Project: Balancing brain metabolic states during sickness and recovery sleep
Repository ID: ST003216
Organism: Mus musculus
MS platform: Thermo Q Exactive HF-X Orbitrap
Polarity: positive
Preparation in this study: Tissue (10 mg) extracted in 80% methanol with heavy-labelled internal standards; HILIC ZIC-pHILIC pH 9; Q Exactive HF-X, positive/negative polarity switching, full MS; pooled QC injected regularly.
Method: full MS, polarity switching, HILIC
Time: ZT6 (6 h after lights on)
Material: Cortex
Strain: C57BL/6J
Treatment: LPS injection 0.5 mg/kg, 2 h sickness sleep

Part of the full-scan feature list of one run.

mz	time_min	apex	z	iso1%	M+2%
383.3142	4.04	4.4e5	-	-	-
168.0685	4.04	3.9e5	-	-	-
542.1886	4.04	3.5e5	-	-	-
160.0614	4.04	3.4e5	-	-	-
136.0676	4.04	2.8e5	-	-	-
268.1099	4.06	5.8e6	1	12	79
268.1215	4.06	7.3e5	-	-	-
293.1032	4.06	5.6e5	-	-	-
389.0907	4.06	3.8e5	-	-	-
272.5974	4.06	2.8e5	-	-	-
330.1687	4.06	2.7e5	-	-	-
114.0659	4.08	4.7e6	-	-	-
176.0550	4.08	1.0e6	-	-	-
269.3841	4.08	6.1e5	-	-	-
136.0500	4.08	5.8e5	-	-	-
172.2055	4.08	5.4e5	-	-	-
266.8310	4.08	5.3e5	-	-	-
129.0907	4.08	5.3e5	-	-	-
157.1220	4.08	4.6e5	-	-	-
290.0852	4.08	4.4e5	-	-	-
213.0942	4.08	4.2e5	-	-	-
171.1375	4.08	3.7e5	-	-	-
178.0712	4.08	3.5e5	-	-	-
137.0585	4.09	2.5e6	-	-	-
119.0350	4.09	1.4e6	-	-	-
67.2759	4.09	7.0e5	-	-	-
212.1194	4.09	3.4e5	-	-	-
480.1941	4.11	1.7e6	-	-	-
272.0957	4.11	1.3e6	-	-	-
67.2755	4.11	8.5e5	-	-	-
212.1006	4.11	5.3e5	-	-	-
139.1114	4.11	4.9e5	-	-	-
214.0986	4.11	4.8e5	-	-	-
544.1884	4.11	3.6e5	-	-	-
312.1098	4.11	3.5e5	-	-	-
231.1235	4.11	3.2e5	-	-	-
215.0937	4.11	3.2e5	-	-	-
295.1026	4.11	2.9e5	-	-	-
122.0961	4.11	2.8e5	-	-	-
268.0670	4.13	3.8e6	1	12	-
372.0766	4.13	9.5e5	-	-	-
461.1797	4.13	8.4e5	-	-	-
109.1009	4.13	4.5e5	-	-	-
112.0503	4.13	3.1e5	-	-	-
166.1434	4.13	3.0e5	-	-	-
212.1023	4.13	2.8e5	-	-	-
390.0870	4.15	1.4e6	1	11	-
136.0649	4.15	9.8e5	-	-	-
320.2422	4.15	3.5e5	-	-	-
214.0903	4.17	2.5e6	-	-	-
268.1414	4.17	1.4e6	1	14	-
136.0486	4.17	1.2e6	-	-	-
136.0735	4.17	6.9e5	-	-	-
212.0888	4.17	5.1e5	-	-	-
195.0873	4.17	5.0e5	-	-	-
137.0455	4.17	2.9e5	-	-	-
268.1691	4.17	2.7e5	-	-	-
136.0656	4.19	5.6e5	-	-	-
219.1738	4.19	4.2e5	-	-	-
266.8317	4.19	4.0e5	-	-	-
191.0850	4.19	3.5e5	-	-	-
194.0841	4.22	5.3e6	-	-	-
149.1169	4.22	4.1e5	-	-	-
208.1075	4.22	3.7e5	-	-	-
186.1484	4.22	3.6e5	-	-	-
371.0804	4.22	3.1e5	-	-	-
118.0859	4.24	4.2e6	-	-	-
212.0886	4.24	4.4e5	-	-	-
125.0707	4.26	4.3e6	-	-	-
67.0252	4.26	3.0e6	-	-	-
98.0711	4.26	1.5e6	-	-	-
110.0710	4.26	8.3e5	-	-	-
140.0815	4.26	7.9e5	-	-	-
136.0745	4.26	5.7e5	-	-	-
125.0819	4.26	5.4e5	-	-	-
126.0659	4.26	4.6e5	-	-	-
137.0819	4.26	4.0e5	-	-	-
268.0697	4.28	9.5e5	1	12	-
289.2476	4.28	3.2e5	-	-	-
258.1692	4.30	4.9e6	1	15	-
184.1692	4.30	3.6e5	-	-	-
136.0753	4.30	3.2e5	-	-	-
368.1360	4.32	5.6e5	1	22	-
206.1019	4.32	3.5e5	-	-	-
411.1656	4.36	3.3e5	-	-	-
276.1796	4.36	2.8e5	-	-	-
317.0986	4.38	5.0e6	1	11	-
115.0692	4.38	2.1e6	-	-	-
199.0361	4.38	7.3e5	-	-	-
276.1950	4.38	4.5e5	-	-	-
115.0629	4.38	4.3e5	-	-	-
331.2214	4.38	2.9e5	-	-	-
412.1620	4.39	1.1e6	1	21	-
119.0700	4.41	4.5e6	-	-	-
210.1139	4.43	8.4e5	-	-	-
123.1165	4.43	6.0e5	-	-	-
171.1124	4.45	4.3e6	-	-	-
135.1013	4.45	3.3e6	-	-	-
98.0710	4.45	3.0e6	-	-	-
85.0758	4.45	2.2e6	-	-	-
